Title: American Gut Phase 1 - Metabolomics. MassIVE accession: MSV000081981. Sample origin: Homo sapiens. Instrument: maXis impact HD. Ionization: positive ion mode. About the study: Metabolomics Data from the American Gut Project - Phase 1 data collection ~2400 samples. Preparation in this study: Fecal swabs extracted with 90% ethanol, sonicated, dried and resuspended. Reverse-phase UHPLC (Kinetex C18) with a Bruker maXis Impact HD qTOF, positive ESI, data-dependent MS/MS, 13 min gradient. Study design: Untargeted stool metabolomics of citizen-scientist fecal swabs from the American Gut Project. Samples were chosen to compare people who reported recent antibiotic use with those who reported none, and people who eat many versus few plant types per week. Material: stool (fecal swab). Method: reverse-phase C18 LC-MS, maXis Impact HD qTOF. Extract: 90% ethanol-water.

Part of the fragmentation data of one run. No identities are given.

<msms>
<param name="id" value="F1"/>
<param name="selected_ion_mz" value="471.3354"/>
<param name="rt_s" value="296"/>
<mz_array>171.137 453.307 172.150 471.342 454.302 89.064 447.164 469.241 451.042 171.169 216.940 221.129 356.981 159.115 177.108</mz_array>
<intensity_array>999 185 116 71 54 46 41 38 35 35 33 33 33 32 30</intensity_array>
</msms>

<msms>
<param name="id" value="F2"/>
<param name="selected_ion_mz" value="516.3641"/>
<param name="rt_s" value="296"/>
<mz_array>171.137 497.333 514.358 172.141 498.331 133.086 89.059 303.216</mz_array>
<intensity_array>999 256 239 114 86 81 61 41</intensity_array>
</msms>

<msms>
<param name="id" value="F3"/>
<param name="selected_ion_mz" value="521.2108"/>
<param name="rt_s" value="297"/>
<mz_array>519.315 447.172 409.157 448.179 337.112 203.144 391.102 521.214 410.165 144.072 177.113 131.005 466.175 258.999 391.151 133.085 306.732 190.779 465.185 137.061 445.705 131.086 135.111 222.953 365.151 450.976 101.061 503.325 159.096 383.209 268.146 276.207 483.344 151.013 466.653 461.246</mz_array>
<intensity_array>999 466 126 90 83 80 71 71 70 67 64 62 61 59 59 55 52 50 49 47 46 44 44 44 44 44 43 43 41 41 40 40 40 38 38 37</intensity_array>
</msms>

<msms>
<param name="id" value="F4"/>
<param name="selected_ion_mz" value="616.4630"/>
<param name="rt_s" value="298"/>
<mz_array>616.470 117.091 177.112 599.441 89.060 124.081 133.085 245.935 144.078 600.435 175.136 131.068 393.969 540.009 146.094 287.951 204.972 311.944 186.962 269.940 248.978 558.014 248.916 166.088 233.175 246.920 102.066 264.928 247.934 309.228 267.939 291.219 288.928 351.959 168.107 228.913</mz_array>
<intensity_array>999 512 440 371 303 276 276 272 232 232 225 223 219 196 169 166 156 150 145 141 139 135 133 131 131 126 122 120 118 118 112 110 107 107 105 103</intensity_array>
</msms>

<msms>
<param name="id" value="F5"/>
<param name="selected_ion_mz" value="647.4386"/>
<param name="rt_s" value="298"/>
<mz_array>171.138 647.441 629.410 172.140 89.060 133.085 210.119 242.821 90.065</mz_array>
<intensity_array>999 168 144 128 89 72 40 33 30</intensity_array>
</msms>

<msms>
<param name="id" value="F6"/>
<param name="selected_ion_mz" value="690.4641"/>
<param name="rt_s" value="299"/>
<mz_array>171.138 690.469 133.085 172.141 177.110 673.440 144.076 171.087 267.180 348.193 254.141 675.477 675.432 301.355 576.114 169.014 221.143 317.288 409.278 415.243 432.522 579.057 327.203 413.253 540.205 488.832 667.879</mz_array>
<intensity_array>999 544 141 110 80 65 51 45 45 41 39 38 36 35 35 34 34 33 33 33 33 33 31 31 31 30 30</intensity_array>
</msms>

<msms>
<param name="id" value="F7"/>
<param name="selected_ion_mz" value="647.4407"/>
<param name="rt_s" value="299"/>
<mz_array>171.137 133.085 629.417 647.441 89.061 630.427 172.142 177.112 215.168 199.129 221.139 212.139 265.160 305.203</mz_array>
<intensity_array>999 161 111 110 79 69 67 50 46 43 41 35 35 32</intensity_array>
</msms>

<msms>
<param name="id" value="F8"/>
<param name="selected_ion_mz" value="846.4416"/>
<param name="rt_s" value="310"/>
<mz_array>437.194 119.084 415.210 438.202 432.243 416.210 843.351 752.317 149.099 501.160 751.318 244.133 430.145 343.124 131.003 746.520 526.621 417.134 177.114 246.917 345.131 755.349 159.100 244.084 503.307 281.141 446.512 690.206 726.809 637.360 149.063 427.233 129.092 136.084 221.188 282.139</mz_array>
<intensity_array>999 420 261 131 130 106 99 96 80 76 76 73 71 66 62 62 60 59 57 53 53 53 51 51 51 50 50 50 50 48 46 46 44 44 44 44</intensity_array>
</msms>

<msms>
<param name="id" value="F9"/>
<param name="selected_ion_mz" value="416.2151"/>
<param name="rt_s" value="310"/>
<mz_array>119.085 120.090 135.080 107.086 391.152 281.138</mz_array>
<intensity_array>999 243 150 61 55 33</intensity_array>
</msms>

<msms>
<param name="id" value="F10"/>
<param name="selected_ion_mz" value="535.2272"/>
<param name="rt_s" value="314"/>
<mz_array>461.192 462.187 405.162 479.199 423.169 369.140 461.071 480.201 89.057 267.115 124.082 511.049 443.176 148.098 352.276 488.217 357.159 460.460 481.189 147.098 223.148 533.309 133.087 240.990 462.151 175.119 389.314 484.205 232.174 258.993 419.117 80.947 369.333 387.053 175.093 231.062</mz_array>
<intensity_array>999 414 356 311 294 188 138 138 118 118 112 112 106 103 103 103 100 100 100 97 94 94 91 85 85 82 82 82 79 79 79 76 76 76 73 71</intensity_array>
</msms>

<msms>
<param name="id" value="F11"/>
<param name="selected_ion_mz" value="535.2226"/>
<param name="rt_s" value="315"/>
<mz_array>461.189 462.190 423.168 479.188 405.161 336.045 480.194 419.183 443.184 445.295 142.953 177.119 321.171 363.116 221.220 386.021 89.060 124.084 217.195 513.785 445.169 462.249 516.169 369.141 463.205 175.069 255.214 421.148 474.031 491.278 258.995 260.009 278.004 399.033 279.099 121.087</mz_array>
<intensity_array>999 429 200 158 138 130 116 113 104 104 99 93 90 90 85 85 82 79 79 79 73 73 73 71 71 68 68 68 68 68 65 65 65 65 62 59</intensity_array>
</msms>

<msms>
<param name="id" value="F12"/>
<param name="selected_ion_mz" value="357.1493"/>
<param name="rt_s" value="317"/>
<mz_array>357.147 195.137 211.013 348.881 290.890 318.080 239.178 355.300 91.051 135.116 259.174 349.260 164.922 185.029 337.043 133.063 281.165 314.186 305.113 342.163 355.238 355.133</mz_array>
<intensity_array>999 120 110 104 95 92 89 86 80 80 80 80 70 67 67 64 64 64 61 58 55 52</intensity_array>
</msms>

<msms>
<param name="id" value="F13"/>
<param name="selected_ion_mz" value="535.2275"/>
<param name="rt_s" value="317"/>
<mz_array>461.193 479.200 443.174 387.154 462.194 463.198 133.085 535.224 487.248 406.160 423.166 263.121 429.142 444.176 219.175 231.177 405.157 480.194 126.100 327.156 425.175 80.054 131.005 217.099 270.079 305.038 389.140 533.377 155.067 253.158 258.996 273.018 341.198 500.295 201.113 259.112</mz_array>
<intensity_array>999 525 419 348 311 180 155 153 121 118 89 84 84 84 81 81 81 79 76 76 76 74 74 74 74 72 72 72 69 69 69 69 69 69 67 62</intensity_array>
</msms>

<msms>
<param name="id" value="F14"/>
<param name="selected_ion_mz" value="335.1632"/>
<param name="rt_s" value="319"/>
<mz_array>335.162 198.159 259.030 257.121 258.184 165.166 234.093 247.042 161.132 278.133 321.109 255.205 211.037 333.121 333.168 229.206 253.104</mz_array>
<intensity_array>999 49 43 42 40 37 37 37 36 36 36 35 33 33 33 27 27</intensity_array>
</msms>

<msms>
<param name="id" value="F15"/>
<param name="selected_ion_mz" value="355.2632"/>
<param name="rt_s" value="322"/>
<mz_array>355.260 247.167 326.024 103.077 187.149 293.850 129.071 175.140 189.172 229.157 177.165 109.066 185.029 239.175 159.013 147.119 162.105 208.086 159.122 228.152 194.106 313.216 117.068 193.124 295.146 279.187 207.139 241.197 353.169 176.154 295.175 135.120 187.100 195.136 286.220 338.258</mz_array>
<intensity_array>999 238 238 215 210 210 191 191 187 187 168 163 163 163 159 154 149 149 145 145 140 140 135 126 126 121 117 117 117 112 112 107 107 107 107 107</intensity_array>
</msms>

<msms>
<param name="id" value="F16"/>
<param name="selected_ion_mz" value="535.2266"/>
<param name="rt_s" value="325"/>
<mz_array>461.191 462.193 479.197 405.161 535.231 277.001 417.227 423.173 443.176 480.207 357.144 346.201 473.759 352.233 461.250 108.086 351.136 288.986 285.160 83.081 210.122 241.994 367.211 533.343 89.056 474.272 280.203 421.087 175.150 463.179 464.183 482.203 514.052 147.113 323.190 355.230</mz_array>
<intensity_array>999 219 215 193 117 115 109 102 98 89 78 74 74 69 67 65 65 63 61 59 59 59 59 59 57 56 54 54 52 52 52 52 52 50 50 50</intensity_array>
</msms>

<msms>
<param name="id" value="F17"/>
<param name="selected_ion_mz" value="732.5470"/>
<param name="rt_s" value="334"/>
<mz_array>732.543 117.090 715.523 233.174 291.218 89.061 728.715 371.165 716.521 81.073 407.296 455.883 730.779 203.108 661.355 381.259 730.525 184.072 351.163 707.020 198.971 405.162 349.202 393.209 512.340 299.006 287.175 557.274 730.212 395.268 706.972 157.070 179.142 373.134 386.163 261.034</mz_array>
<intensity_array>999 518 513 326 320 315 256 251 246 219 219 219 219 203 198 192 187 182 182 182 166 166 160 160 160 155 150 150 150 144 144 139 139 139 139 134</intensity_array>
</msms>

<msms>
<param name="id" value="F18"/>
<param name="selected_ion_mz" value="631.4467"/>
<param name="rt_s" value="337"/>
<mz_array>199.169 631.445 200.170 133.088 613.415 463.261</mz_array>
<intensity_array>999 150 130 129 105 33</intensity_array>
</msms>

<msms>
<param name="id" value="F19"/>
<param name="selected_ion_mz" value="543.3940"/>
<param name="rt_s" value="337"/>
<mz_array>199.170 525.365 543.394 200.172 201.175 526.364 89.058</mz_array>
<intensity_array>999 94 72 54 52 40 34</intensity_array>
</msms>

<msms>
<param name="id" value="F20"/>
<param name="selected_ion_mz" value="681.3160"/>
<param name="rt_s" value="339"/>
<mz_array>679.423 681.309 621.283 133.087 175.095 679.367 89.058 441.234 679.484 639.444 124.085 157.089 600.486 623.342 190.120 221.137 382.225 129.082 677.420 80.056 659.079 131.085 649.611 432.105 483.287 511.138 193.114 201.170 348.137 666.891 669.877 103.074 149.008 224.111 672.386 164.919</mz_array>
<intensity_array>999 546 269 206 134 134 121 107 105 94 90 90 90 85 78 78 78 76 76 74 74 69 65 63 63 63 60 60 60 60 60 58 58 58 58 56</intensity_array>
</msms>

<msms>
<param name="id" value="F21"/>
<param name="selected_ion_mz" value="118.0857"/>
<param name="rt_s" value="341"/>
<mz_array>118.086 117.070 118.127</mz_array>
<intensity_array>999 218 103</intensity_array>
</msms>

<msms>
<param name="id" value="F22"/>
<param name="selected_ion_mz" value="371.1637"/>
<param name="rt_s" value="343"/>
<mz_array>371.164 92.059 121.102 189.174 169.017 325.215 133.087 147.118 202.966 86.104 329.188 346.206 97.064 212.917 369.131 177.112 250.133 250.183 335.210 268.009 369.298</mz_array>
<intensity_array>999 121 121 114 107 107 103 96 96 93 90 86 79 79 79 76 69 65 65 59 59</intensity_array>
</msms>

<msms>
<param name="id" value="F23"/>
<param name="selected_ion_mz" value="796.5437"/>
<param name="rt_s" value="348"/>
<mz_array>796.550 279.845 200.059 784.953 171.139 199.161 793.143 794.853 762.993 726.050 555.297 187.113 734.368 177.109 737.365 780.517 245.149 793.849 219.116 656.270 133.098 250.168 292.085 309.181 478.008 697.170 151.014 161.103 479.315 492.187 726.363 325.063 735.339 413.033 443.145 676.485</mz_array>
<intensity_array>999 121 113 102 99 99 99 99 96 94 91 88 88 85 85 85 83 77 74 74 72 72 72 72 72 72 69 69 69 69 69 66 66 63 63 63</intensity_array>
</msms>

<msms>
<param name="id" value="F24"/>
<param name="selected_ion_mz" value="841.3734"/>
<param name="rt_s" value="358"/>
<mz_array>841.382 839.411 781.357 721.343 279.214 719.381 175.094 341.241 542.276 479.271 104.056 125.061 361.024 782.333 159.114 701.588 660.385 798.117 837.009 156.084 161.099 201.174 403.005 779.402 224.156 503.050 780.496 500.721 599.313 602.316 147.115 280.228 121.099 295.241 129.059 354.128</mz_array>
<intensity_array>999 608 350 188 165 134 127 121 121 115 111 111 111 111 108 105 102 102 102 99 99 99 99 99 95 95 95 92 92 89 86 86 83 83 80 80</intensity_array>
</msms>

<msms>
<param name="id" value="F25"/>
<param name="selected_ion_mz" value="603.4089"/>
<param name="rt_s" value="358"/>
<mz_array>603.405 229.196 529.308 289.212 89.064 173.130 530.310 485.942 119.086 561.357 149.130 301.220 436.226 105.073 527.318 541.321 467.296 307.221 528.319 600.748 99.080 341.312 125.081 373.717 566.187 145.100 221.150 407.282 513.118 386.095 601.080 601.338 177.107 190.142 285.219 369.263</mz_array>
<intensity_array>999 490 330 259 256 250 220 190 166 158 149 140 125 122 122 122 110 107 107 107 104 104 101 101 101 92 92 92 92 89 89 89 86 86 86 86</intensity_array>
</msms>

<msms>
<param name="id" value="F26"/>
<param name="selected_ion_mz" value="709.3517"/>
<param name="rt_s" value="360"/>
<mz_array>89.059 385.184 357.253 590.295 469.260 203.169 102.069 338.808 254.154 624.276 651.334 707.145 627.030 155.173 157.013 227.165 272.157 649.316 706.294 328.230 166.091 225.164 322.323 694.695 707.445 131.067 359.204 641.172 518.129 541.350 589.417 157.110 656.075 129.072 404.999 327.188</mz_array>
<intensity_array>999 939 819 819 799 780 739 719 699 699 699 679 659 639 639 639 639 619 619 599 579 579 579 579 579 559 559 559 539 539 539 520 520 500 500 479</intensity_array>
</msms>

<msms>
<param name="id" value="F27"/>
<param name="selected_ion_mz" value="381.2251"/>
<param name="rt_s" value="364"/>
<mz_array>381.227 321.206 121.093 274.952 239.034 311.713 322.216 365.279 242.242 203.046 261.189 303.305 321.090 341.209 379.221 152.056 219.179 236.971 261.100</mz_array>
<intensity_array>999 125 104 94 89 89 89 89 73 70 68 63 63 63 60 57 52 50 50</intensity_array>
</msms>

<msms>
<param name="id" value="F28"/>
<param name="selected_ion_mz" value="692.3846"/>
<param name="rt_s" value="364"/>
<mz_array>692.390 375.246 637.322 177.113 173.129 255.210 133.086 517.282 185.132 555.311 213.164 121.068 168.103 553.341 615.338 647.722 221.137 515.293 159.115 255.165 564.076 121.101 195.132 257.818 271.211 315.231 436.279 613.387 243.027 244.152 492.011 133.069 166.087 297.251 373.229 376.258</mz_array>
<intensity_array>999 865 803 776 749 731 669 598 553 544 508 473 473 455 455 455 428 428 401 392 392 375 366 366 366 348 348 348 339 339 339 321 321 321 321 321</intensity_array>
</msms>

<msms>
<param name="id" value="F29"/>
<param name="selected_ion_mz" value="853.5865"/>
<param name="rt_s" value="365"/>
<mz_array>853.592 89.059 849.631 645.368 851.430 291.227 355.243 846.577 762.987 249.186 308.940 555.335 192.908 206.797 593.379 832.612 733.342 385.192 850.043 481.283 177.113 669.388 351.235 735.595 678.379 793.534 107.086 195.115 583.253 119.082 147.121 213.115 297.177 422.897 88.048 224.120</mz_array>
<intensity_array>999 86 78 59 59 58 58 58 55 53 53 53 52 52 52 50 47 46 46 44 43 43 41 41 40 40 38 38 38 37 37 37 37 37 36 36</intensity_array>
</msms>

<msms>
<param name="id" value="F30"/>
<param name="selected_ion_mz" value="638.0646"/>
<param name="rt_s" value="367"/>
<mz_array>89.061 133.086 177.115 636.072 636.411 221.137 638.064 291.235 247.209 134.089 121.065 166.092 144.077 347.200 630.745 434.263 85.101 419.295 155.099 419.231 232.131 375.203 333.210 396.774 314.182 335.263 273.224 407.202 507.319 636.353 307.869 632.710 635.090 593.368 220.936 373.914</mz_array>
<intensity_array>999 908 703 607 496 488 408 330 309 304 301 296 274 197 192 184 181 176 173 173 170 165 163 163 160 160 157 157 157 155 152 152 152 144 139 139</intensity_array>
</msms>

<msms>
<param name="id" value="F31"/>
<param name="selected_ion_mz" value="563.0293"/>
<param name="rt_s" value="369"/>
<mz_array>133.085 89.061 247.204 177.111 221.142 291.232 127.146 121.064 166.092 85.101 557.354 144.077 451.228 155.102 210.116 131.069 227.201 539.288 333.219 563.024 188.105 232.134 355.230 199.124 557.018 298.168 555.371 407.206 248.208 265.166 322.190 363.173 87.048 148.083 165.093</mz_array>
<intensity_array>999 788 486 479 378 366 342 330 290 270 232 227 220 210 203 189 180 172 169 166 162 158 155 142 140 134 125 114 108 104 103 103 101 100 100</intensity_array>
</msms>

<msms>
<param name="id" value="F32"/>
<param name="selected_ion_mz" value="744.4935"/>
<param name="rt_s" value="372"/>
<mz_array>227.201 744.497 133.086 228.204 89.060 177.112 729.502</mz_array>
<intensity_array>999 194 170 123 107 63 50</intensity_array>
</msms>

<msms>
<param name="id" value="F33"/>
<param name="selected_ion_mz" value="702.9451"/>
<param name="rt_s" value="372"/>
<mz_array>227.201 700.471 702.947 228.204 89.060 133.085 700.969 685.469 177.112 247.206 291.231 221.137</mz_array>
<intensity_array>999 189 162 151 147 137 88 71 63 49 33 30</intensity_array>
</msms>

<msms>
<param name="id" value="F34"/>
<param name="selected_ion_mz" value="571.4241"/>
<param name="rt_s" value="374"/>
<mz_array>227.200 228.204 553.395 571.426 89.060 554.400 177.110 133.085</mz_array>
<intensity_array>999 165 129 87 74 47 38 34</intensity_array>
</msms>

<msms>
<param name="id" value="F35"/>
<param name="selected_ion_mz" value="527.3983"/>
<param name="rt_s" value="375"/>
<mz_array>227.200 509.370 228.204 133.084 510.374 527.397 89.059</mz_array>
<intensity_array>999 147 147 56 50 48 44</intensity_array>
</msms>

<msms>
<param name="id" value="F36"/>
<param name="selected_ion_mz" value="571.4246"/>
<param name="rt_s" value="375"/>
<mz_array>227.200 553.395 228.203 571.423 554.398 133.086 89.060</mz_array>
<intensity_array>999 221 144 126 65 50 40</intensity_array>
</msms>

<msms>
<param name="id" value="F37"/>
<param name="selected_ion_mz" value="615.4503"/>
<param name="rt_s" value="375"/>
<mz_array>227.200 228.204 597.420 615.453 133.085 89.060 598.424</mz_array>
<intensity_array>999 148 123 121 53 50 34</intensity_array>
</msms>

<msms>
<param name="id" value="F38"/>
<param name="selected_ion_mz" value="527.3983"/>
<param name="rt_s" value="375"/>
<mz_array>227.200 509.368 228.204 527.397 510.369 89.060</mz_array>
<intensity_array>999 137 132 48 39 32</intensity_array>
</msms>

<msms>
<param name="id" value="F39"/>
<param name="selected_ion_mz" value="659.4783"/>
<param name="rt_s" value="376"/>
<mz_array>227.200 228.204 659.477 641.449 133.085 89.060</mz_array>
<intensity_array>999 153 135 96 68 54</intensity_array>
</msms>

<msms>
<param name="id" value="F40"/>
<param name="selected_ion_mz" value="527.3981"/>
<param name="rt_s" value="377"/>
<mz_array>227.200 509.369 228.204 527.398 89.060 510.372</mz_array>
<intensity_array>999 141 129 58 51 44</intensity_array>
</msms>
